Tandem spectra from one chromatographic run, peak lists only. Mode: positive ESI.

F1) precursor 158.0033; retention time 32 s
strong (>30%): 97.008 106.992 116.962 125.003
medium (5-30%): 75.936 78.997 93.946 102.022 130.017 134.973

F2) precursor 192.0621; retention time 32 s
strong (>30%): 128.019
medium (5-30%): 82.014 100.025 110.009 146.030 151.036
weak (<5%): 86.993 105.003 118.035

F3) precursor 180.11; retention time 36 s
strong (>30%): 80.948
medium (5-30%): 96.995
weak (<5%): 78.985 115.006 138.907

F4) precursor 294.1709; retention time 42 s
strong (>30%): 294.172
weak (<5%): 99.044 140.108 220.134 234.150 276.089 276.126 276.164

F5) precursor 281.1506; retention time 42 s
strong (>30%): 281.150
medium (5-30%): 245.129 263.140
weak (<5%): 134.972 166.867 219.113 235.110 237.124 263.105

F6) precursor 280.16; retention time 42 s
strong (>30%): 117.960 164.145 216.139 220.135 234.149 248.113 262.105 262.146 262.181
medium (5-30%): 216.103

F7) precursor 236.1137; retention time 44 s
strong (>30%): 159.066
medium (5-30%): 138.055
weak (<5%): 84.044 117.055 120.957 126.055 144.066 186.076 204.088 218.120

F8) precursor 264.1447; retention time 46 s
strong (>30%): 158.036 199.953 218.118 222.900 222.919 232.118 240.910 254.037

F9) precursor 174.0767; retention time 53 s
strong (>30%): 96.045 114.055 126.055 128.071 132.066 156.066 174.077
medium (5-30%): 84.045 86.060 142.050

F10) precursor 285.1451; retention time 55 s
strong (>30%): 285.145
medium (5-30%): 97.029 197.093 225.124 239.103 239.140 252.111 270.122
weak (<5%): 224.116 226.132

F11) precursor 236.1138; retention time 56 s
strong (>30%): 159.066
medium (5-30%): 84.045 126.055 138.055 204.087
weak (<5%): 117.055 144.066 168.066 186.076 218.120

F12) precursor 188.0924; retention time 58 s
strong (>30%): 84.045 111.044 126.055 128.071 188.092
medium (5-30%): 83.049 85.029 110.060 146.082 170.082

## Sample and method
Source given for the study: environmental samples
MS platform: Q Exactive
Setting: coral reef, Moorea
Material: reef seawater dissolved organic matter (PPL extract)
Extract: solid-phase extraction (PPL)
Data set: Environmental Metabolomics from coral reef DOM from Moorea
